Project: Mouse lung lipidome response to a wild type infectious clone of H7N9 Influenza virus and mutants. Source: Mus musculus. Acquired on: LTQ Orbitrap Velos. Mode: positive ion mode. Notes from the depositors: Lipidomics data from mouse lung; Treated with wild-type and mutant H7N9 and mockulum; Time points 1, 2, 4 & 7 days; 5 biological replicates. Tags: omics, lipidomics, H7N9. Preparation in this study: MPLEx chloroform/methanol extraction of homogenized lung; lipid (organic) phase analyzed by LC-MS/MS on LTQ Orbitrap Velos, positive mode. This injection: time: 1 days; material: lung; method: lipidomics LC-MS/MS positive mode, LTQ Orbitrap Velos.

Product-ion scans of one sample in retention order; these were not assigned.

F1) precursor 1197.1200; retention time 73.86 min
strong, >20% | 1179.2452 1180.1703
medium, 5-20% | 1098.1555 1178.3389
weak, <5% | 271.2503 327.3272 341.3177 381.3474 464.4155 533.5667 908.1948 919.8777 1024.0852 1029.8022 1109.1553 1138.4545 1160.6078 1181.2985

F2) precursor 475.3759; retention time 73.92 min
strong, >20% | 141.0650 169.0619 289.0693 303.0635 307.1471 419.2253 457.3515
medium, 5-20% | 155.1237 237.0160 238.1824 239.0443 317.1044 321.2562 335.2367 363.2303 417.3234 418.4221 458.2744

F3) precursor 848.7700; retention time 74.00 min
strong, >20% | 549.5495 551.5747 575.5784 577.5932
medium, 5-20% | 603.6041 831.8436
weak, <5% | 547.5732 576.8594 830.8406

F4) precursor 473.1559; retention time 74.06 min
strong, >20% | 195.0348 237.0816
medium, 5-20% | 116.9675 417.2161
weak, <5% | 103.0747 134.9781 361.1561

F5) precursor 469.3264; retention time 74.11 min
strong, >20% | 329.1578 451.3875 452.3394
medium, 5-20% | 195.0756 213.1281 330.2106 381.3053 409.4015 411.3607 423.4093 424.3620 427.3997 433.4819 450.3589 460.7613
weak, <5% | 239.2793 295.2111 410.4464

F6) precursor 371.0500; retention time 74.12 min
strong, >20% | 195.0089 259.1706 328.9947 353.2146 355.1295
medium, 5-20% | 129.0079 147.0374 241.2484 294.9702 311.0858 352.3618 354.3407
weak, <5% | 111.0169 161.0830 253.1446 269.0418 287.1871 325.2529

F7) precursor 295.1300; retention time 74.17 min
strong, >20% | 237.0783 277.1837
medium, 5-20% | 123.0669 137.1201 149.0368 235.0530 249.1393 253.1879 259.1063 267.2354 278.2238
weak, <5% | 157.0459 179.1168 181.0922 193.1210 239.1970 241.1555 263.2277

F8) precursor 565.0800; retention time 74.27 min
strong, >20% | 371.0336 546.5664 547.5200
medium, 5-20% | 281.3304 309.2805 465.5166 504.4782 505.3849 507.4664 519.5151 529.5230 548.5180
weak, <5% | 299.3018 477.4073 491.4565 506.3836 520.5242 523.2835

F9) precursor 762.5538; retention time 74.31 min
strong, >20% | 100.1117 184.0722
medium, 5-20% | 495.2636 551.3248 607.3881
weak, <5% | 185.0756

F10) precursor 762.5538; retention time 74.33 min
strong, >20% | 663.5081
medium, 5-20% | 184.0259 607.5204 744.8821 745.9303
weak, <5% | 283.0934 505.1885 664.4587 699.8356 702.4636 717.8738 726.9468 727.8702 743.8341

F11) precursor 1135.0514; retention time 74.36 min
strong, >20% | 833.8630 861.9044
medium, 5-20% | 890.0206 1117.2557
weak, <5% | 834.8064 1075.1212 1099.4653 1116.4180 1118.1787

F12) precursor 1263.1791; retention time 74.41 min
strong, >20% | 1246.3125
medium, 5-20% | 395.4382 599.6561 613.7059 685.7711 749.8358 755.8392 817.8739 891.9199 1090.1484 1244.5889 1245.3844
weak, <5% | 341.3911 687.9005 735.7498 849.7688 860.0217 1164.2397

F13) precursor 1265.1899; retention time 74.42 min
strong, >20% | 1248.3220
medium, 5-20% | 1092.0991 1178.2616 1205.3197 1246.2904 1247.3671
weak, <5% | 367.3438 546.7317 656.7932 683.7407 886.8494 960.0381 1010.7058 1094.3512 1098.2006 1138.1874 1206.2261 1207.2379

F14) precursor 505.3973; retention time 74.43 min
strong, >20% | 487.4024 488.4624
medium, 5-20% | 391.1015 406.2963 417.4088 431.2478 442.3041 445.3797 447.3758 459.5056 460.3952 469.5204 486.5303 497.3520
weak, <5% | 283.0777 427.3983 429.4096 470.2611

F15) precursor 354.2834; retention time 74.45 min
strong, >20% | 103.0534 175.0296 337.2300
medium, 5-20% | 336.3677

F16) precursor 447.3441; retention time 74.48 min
strong, >20% | 141.0581 289.0709 307.1577
medium, 5-20% | 85.0980 99.0911 148.9865

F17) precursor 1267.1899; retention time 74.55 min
strong, >20% | 1222.5399 1248.8331 1249.5627 1250.3859
medium, 5-20% | 300.1527 355.3071 408.3953 473.6574 560.5947 644.7563 684.8696 805.0537 956.9333 1025.2717 1085.0830 1163.3962 1206.9127 1209.3732

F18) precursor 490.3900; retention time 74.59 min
strong, >20% | 391.2895 427.2985 430.3452 432.4044 445.3558 455.2875 472.4500 473.2954
medium, 5-20% | 123.1318 360.2642 373.2801 392.2856 402.2306 403.3403 409.2429 413.2188 433.5243 454.3441

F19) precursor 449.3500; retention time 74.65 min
strong, >20% | 85.1057 99.0778 141.0816 142.0921 289.1222 290.1821 291.1638 308.1949 309.2196 431.3781
medium, 5-20% | 100.0742 143.1219 149.0520 307.1202 389.3938 391.4728 413.3587 432.4443

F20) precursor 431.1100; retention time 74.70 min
strong, >20% | 98.9838 208.9518 210.9488
medium, 5-20% | 320.9175 361.0242
weak, <5% | 100.1117 316.9243 318.9203 343.0138

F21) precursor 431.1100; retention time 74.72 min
strong, >20% | 237.0336 318.9026 320.9268 343.0563 413.2789
medium, 5-20% | 208.9006 211.0019 371.1164 412.4401 414.2133
weak, <5% | 124.9843 237.7388 307.2486 321.9802 331.1412 368.2517 373.2723 385.2593

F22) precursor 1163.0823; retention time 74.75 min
strong, >20% | 861.9183 889.9071
medium, 5-20% | 917.9429
weak, <5% | 862.6344 890.7384 1145.2400

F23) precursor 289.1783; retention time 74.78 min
strong, >20% | 106.1098 229.0881 271.2281 272.2661
medium, 5-20% | 88.1191 149.1721 191.1359 224.9987 230.0678 243.2189 245.1782 247.1413 253.2056 257.1426
weak, <5% | 97.0624 145.0658 161.1813 219.2032

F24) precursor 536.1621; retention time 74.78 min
strong, >20% | 149.0442 281.0499 299.0605 344.9748 415.0348
medium, 5-20% | 100.1118 167.0546 221.0832 223.0624 239.0938 326.9641 341.0160 359.0273 476.8678
weak, <5% | 147.0648 225.0419 417.8547 503.1038

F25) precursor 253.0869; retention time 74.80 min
strong, >20% | 108.9261 132.9623 168.9832
medium, 5-20% | 100.1117 116.9675 126.9366 150.9729 195.0352 211.0297
weak, <5% | 95.0851 109.1007 123.0803 123.1163 149.1317 195.0999 211.1517 217.1580 235.1658

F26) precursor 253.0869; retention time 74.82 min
strong, >20% | 210.9724 235.1457
medium, 5-20% | 168.9688 193.1213 194.9950 207.1520 217.1280
weak, <5% | 123.0809 151.1725 175.1923 177.1674 179.2105 197.2209 225.2187 236.1602

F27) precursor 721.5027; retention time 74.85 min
strong, >20% | 661.5255 702.9974 703.6682
medium, 5-20% | 325.2773 485.4249 516.6252 518.8649 539.3191 578.5859 591.5902 609.4231 633.5156 647.5336 663.5033 664.5765 665.4924 685.5884 704.7632

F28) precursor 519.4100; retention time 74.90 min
strong, >20% | 501.4554 502.3618
medium, 5-20% | 420.3707 445.2410 459.3603 461.4039 473.4295 474.3773 483.4551 500.7219 503.3110
weak, <5% | 123.0341 253.1505 403.1655 443.4053 457.5357 477.5506 511.1662

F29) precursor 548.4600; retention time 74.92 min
strong, >20% | 305.2125 449.4062 490.5136 530.4771 531.4443
medium, 5-20% | 306.1306 418.2965 448.3962 475.4568 485.4175 488.5640 489.5866 493.3559 502.5066 503.4410 512.5898 513.4064 529.7723

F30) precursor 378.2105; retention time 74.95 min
strong, >20% | 318.2849 360.2565 361.1791
medium, 5-20% | 98.9995 100.0821 115.1073 123.0236 183.2260 222.1266 248.0963 315.0415 319.3798 320.3019 333.2401 334.2121 342.2966 343.1733 359.3046

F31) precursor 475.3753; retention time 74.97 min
strong, >20% | 289.0868 303.1733 419.2022 457.4380
medium, 5-20% | 113.0759 141.0740 155.1898 169.1643 237.0900 238.0684 239.0706 307.2555 317.2257 321.3465 335.2601 363.2154 415.2661 458.4600

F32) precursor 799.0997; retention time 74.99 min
strong, >20% | 428.8489 739.2740 740.0082 780.7720 781.8031
medium, 5-20% | 184.0524 524.6345 525.4362 553.5729 605.2772 657.7306 740.8348 742.7917 743.6385 753.8867 763.8953 765.7190 782.7166

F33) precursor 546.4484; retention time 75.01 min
strong, >20% | 447.3015
medium, 5-20% | 528.5319 529.3481
weak, <5% | 448.2524 486.3305 488.2325 501.4022 527.6265

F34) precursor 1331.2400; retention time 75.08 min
strong, >20% | 1314.3203
medium, 5-20% | 395.4124 1158.3215 1164.2180 1312.6904 1313.6488
weak, <5% | 409.4576 483.5150 665.7253 749.8577 789.9215 900.0624 954.0062 1028.0436 1036.0297 1190.1272 1272.1104 1315.3110

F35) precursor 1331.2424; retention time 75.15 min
strong, >20% | 1316.2537
medium, 5-20% | 395.3047 1024.1022 1273.4187 1314.6083
weak, <5% | 543.6744 653.6509 722.7584 782.8521 791.1792 887.0090 1092.1498 1124.1985 1233.0057 1234.3837 1275.4993 1288.7659 1317.2388

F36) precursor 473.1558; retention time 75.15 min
strong, >20% | 116.9676 195.0350 237.0820
weak, <5% | 100.1118 103.0749 134.9779 361.1564 417.2197

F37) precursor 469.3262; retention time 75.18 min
strong, >20% | 329.1764 451.3608 452.3758
medium, 5-20% | 309.2993 330.1299 337.2682 339.2530 381.2324 391.3411 409.2567 411.2895 413.2460 424.4652 427.3240 433.5070 434.4542 450.3900 461.0071

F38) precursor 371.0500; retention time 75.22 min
strong, >20% | 194.9855 241.1437 259.1678 328.9865 353.1689 355.0915
medium, 5-20% | 100.0803 128.9740 147.0117 269.0003 294.9209 311.1246 329.6584 352.2567 354.2714
weak, <5% | 111.0442 203.1103 313.2258

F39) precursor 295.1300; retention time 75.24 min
strong, >20% | 237.0554 277.2014
medium, 5-20% | 123.1500 137.1089 149.1260 159.1278 177.1462 179.1164 221.0686 235.1145 249.2392 253.1560 259.1993 267.2658 278.2403
weak, <5% | 238.0714 263.2885 276.3060

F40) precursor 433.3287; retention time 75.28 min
strong, >20% | 85.0848 127.0237 141.0506 148.9501 275.0421 289.0497 293.1187 307.1640 320.8595 322.8611 415.3215
medium, 5-20% | 99.1272 318.9392 416.2479
weak, <5% | 208.9785 211.0475 375.3214 414.5096

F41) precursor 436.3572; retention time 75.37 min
strong, >20% | 100.0866 391.2316
medium, 5-20% | 418.3588 419.2870
weak, <5% | 322.9828 324.9714 337.2950 376.1376 400.1053 401.2377 417.4542

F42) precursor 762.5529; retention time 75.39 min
strong, >20% | 100.1118 184.0723
medium, 5-20% | 495.2643 551.3257 607.3881
weak, <5% | 663.4497

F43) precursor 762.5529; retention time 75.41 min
strong, >20% | 663.4695
medium, 5-20% | 183.9736 607.3767 744.9141
weak, <5% | 577.6488 744.0847 745.7831

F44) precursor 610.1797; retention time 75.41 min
strong, >20% | 221.0832 285.0083 355.0682
medium, 5-20% | 100.1117 149.0441 239.0940 281.0498 283.2617 299.0603 344.9743 400.9827 415.0351 418.9935
weak, <5% | 167.0544 225.0409 266.9976 489.0518

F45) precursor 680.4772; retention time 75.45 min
strong, >20% | 624.4884 662.5285 663.5298
medium, 5-20% | 608.5691 617.6583 645.6729
weak, <5% | 545.4944 568.4744 581.4824 603.6624 604.8433 606.6142 620.5214 621.4554 622.4847 623.5573 635.7565 644.6974

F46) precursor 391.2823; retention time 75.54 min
strong, >20% | 113.1005 148.9902 166.9896 260.9710 279.1281
medium, 5-20% | 373.3098
weak, <5% | 331.1458

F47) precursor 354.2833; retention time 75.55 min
strong, >20% | 103.0757 175.0975 337.2267
medium, 5-20% | 336.3730
weak, <5% | 100.0762

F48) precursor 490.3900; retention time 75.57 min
strong, >20% | 391.2316 430.3658 445.3481 472.3815 473.3733
medium, 5-20% | 123.1214 279.2435 355.3015 360.3021 409.2780 427.4005 432.3812 433.4254 434.3181 446.4906 455.4044 471.4613 475.4534

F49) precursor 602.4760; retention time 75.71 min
strong, >20% | 584.4390 585.4427
medium, 5-20% | 156.0389 416.2112 447.3233 467.3843 472.3312 503.4706 526.3299 539.3211 542.1484 543.6509 544.4360 556.7817 566.3407 567.5175 583.6896 593.6689

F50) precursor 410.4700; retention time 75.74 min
strong, >20% | 392.2787 410.4710
medium, 5-20% | 217.0055 350.3353 393.3144
weak, <5% | 100.0751 164.1906 279.9672 298.1708 311.2467 336.1766 337.2359 351.3297 353.3546 365.2813 368.8841 374.3315 375.3359

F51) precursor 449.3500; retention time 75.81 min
strong, >20% | 85.0986 99.0950 141.0861 142.0849 289.1003 290.1173 291.1032 308.1473 309.1814 431.3748
medium, 5-20% | 86.1136 143.1324 307.1046 389.2491 391.2238 430.3788
weak, <5% | 149.9873 407.3806

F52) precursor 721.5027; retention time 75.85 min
strong, >20% | 595.4071 661.5725 663.6283 685.7968 702.9235 703.6874 704.6619
medium, 5-20% | 184.1062 467.3925 578.6653 580.5627 589.5902 591.4899 622.5011 647.5270 665.6000 675.6724 689.5162

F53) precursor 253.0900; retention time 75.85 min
strong, >20% | 108.9262 168.9832
medium, 5-20% | 100.1118 116.9676 126.9366 132.9624 195.0351 211.0298
weak, <5% | 95.0851 109.1008 123.0800 149.1316 150.9727 195.1002 211.1522 217.1577 235.1664 235.2025

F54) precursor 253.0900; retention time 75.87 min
strong, >20% | 195.0582 210.9716 235.1549
medium, 5-20% | 168.9970 193.0481 197.1214 207.1737 217.1383
weak, <5% | 115.1467 123.0820 150.9214 153.1951 177.1132 225.1502 236.1010

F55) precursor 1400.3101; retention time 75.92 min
strong, >20% | 823.8462 853.9529 993.0337 1148.3680 1227.5151 1340.5542 1354.7568 1382.5785 1383.5317
medium, 5-20% | 663.6595 753.0044 838.8513 1003.8368 1156.3016 1357.8141 1360.4739 1365.8467 1370.5679

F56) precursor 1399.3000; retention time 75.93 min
strong, >20% | 439.4208 513.4871 599.6434 679.6791 890.7683 983.3898 1145.9409 1147.2111 1214.1204 1367.4989 1381.4825 1382.4075
medium, 5-20% | 341.3417 1315.5800 1324.8119 1358.4623 1368.1506 1380.5159

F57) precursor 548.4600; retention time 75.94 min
strong, >20% | 100.1118
medium, 5-20% | 101.1153 548.4562
weak, <5% | 109.1003 112.1282 116.8558 123.0801 123.1154 157.8017 241.1554 261.8010 278.2149 278.3301 312.0328 408.6635 493.2155 530.3951

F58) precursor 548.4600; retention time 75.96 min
strong, >20% | 449.4636 530.5172 531.4813
medium, 5-20% | 306.2368 417.3718 418.4368 448.5330 460.5158 475.4264 485.4336 488.3886 489.5330 490.5508 503.4403 504.5476 512.3658 513.2742 529.6464

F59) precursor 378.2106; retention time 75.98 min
strong, >20% | 100.1230 360.2585 361.1948
medium, 5-20% | 97.0611 113.0758 123.0522 141.1123 222.0977 248.1370 279.1295 304.2844 315.0785 318.1762 320.3336 332.3185 335.1678 343.2333 359.3953

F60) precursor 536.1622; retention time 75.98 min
strong, >20% | 149.0441 281.0498 299.0604 344.9747 415.0349
medium, 5-20% | 100.1118 167.0546 221.0831 223.0623 239.0937 341.0165 359.0268 417.8553 476.8677
weak, <5% | 147.0649 225.0412 326.9645 355.0688

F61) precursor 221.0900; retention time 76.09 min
strong, >20% | 118.9832 161.0298 179.0403 221.0864
medium, 5-20% | 102.9520 104.9676 116.9676 132.9987
weak, <5% | 90.9520 136.9936

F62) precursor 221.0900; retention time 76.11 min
strong, >20% | 161.1029 163.1149 203.1186
medium, 5-20% | 109.1301 119.1116 162.0228 165.0563 177.1510 203.7608
weak, <5% | 111.0790 121.0591 123.1066 135.1566 147.0872 151.0866 165.8096 178.1331 201.9687

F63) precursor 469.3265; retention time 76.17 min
strong, >20% | 329.1750 409.3612 450.3530 451.3986 452.3533
medium, 5-20% | 171.0667 213.1593 295.2158 330.2186 337.3181 339.2972 370.2640 381.3540 411.3324 424.4127 427.3899 433.4578 434.4080

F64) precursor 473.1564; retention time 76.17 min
strong, >20% | 195.0349 237.0816
medium, 5-20% | 103.0751 116.9676 361.1551 417.2165
weak, <5% | 100.1117 267.1210

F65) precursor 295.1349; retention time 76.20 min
strong, >20% | 237.0753 277.2109
medium, 5-20% | 123.1373 137.0526 149.1205 177.1444 179.0899 235.0811 249.2655 253.1643 259.2547 267.3053 278.1569
weak, <5% | 139.0641 219.2524 221.2047 238.0128 263.2076

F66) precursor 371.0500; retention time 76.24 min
strong, >20% | 128.9519 195.0281 241.0860 259.1475 328.9773 353.2266 355.1059
medium, 5-20% | 100.0640 111.1350 147.0080 295.0754 311.0609 325.2820 328.3607 352.3744 354.3174
weak, <5% | 329.8878 335.1905

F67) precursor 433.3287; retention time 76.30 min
strong, >20% | 85.0902 127.0339 141.0346 148.9428 275.0717 289.1257 293.1330 307.1583 320.8909 322.8700
medium, 5-20% | 99.1386 415.3781
weak, <5% | 166.9511 318.8989 373.2638 397.3160 414.3391 416.3097

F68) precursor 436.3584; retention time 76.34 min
strong, >20% | 100.0906 391.2559
medium, 5-20% | 418.3681 419.3486
weak, <5% | 322.9570 324.0044 324.8981 337.2697 376.2379 377.2596 378.2959 401.2732 417.4979

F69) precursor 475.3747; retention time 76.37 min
strong, >20% | 289.0937 419.2127 457.3275
medium, 5-20% | 99.0810 141.1180 148.9051 155.0895 169.1601 237.0850 239.0819 303.1956 307.1846 317.1329 321.1577 363.2066 387.2480 415.2691 458.2541

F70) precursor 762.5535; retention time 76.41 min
strong, >20% | 100.1119 184.0725
medium, 5-20% | 495.2644 551.3263 607.3889
weak, <5% | 663.4506

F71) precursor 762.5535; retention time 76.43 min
strong, >20% | 663.4845
medium, 5-20% | 184.0303 607.4797 664.1049 744.8494
weak, <5% | 743.8420 745.6976

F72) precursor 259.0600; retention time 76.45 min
strong, >20% | 199.1609 217.1003 231.2672 241.1133 242.2213
medium, 5-20% | 134.8651 147.1448 157.0319 159.0898 163.1247 175.2001 185.2042 187.1725 203.1526 215.1964 223.2342 227.1828 230.2691

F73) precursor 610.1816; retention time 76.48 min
strong, >20% | 149.0443 221.0833 239.0941 281.0500 285.0085 299.0606 355.0685 400.9826
medium, 5-20% | 100.1119 167.0546 225.0423 266.9978 283.2619 344.9755 415.0343 418.9938
weak, <5% | 147.0651 268.9774

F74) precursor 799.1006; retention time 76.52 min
strong, >20% | 739.6720 780.7816 781.7059
medium, 5-20% | 184.0834 429.1299 524.6584 525.5946 547.3561 551.4805 725.3674 737.4932 738.6022 740.6675 743.3257 755.1543 756.7925 763.7465 782.5862
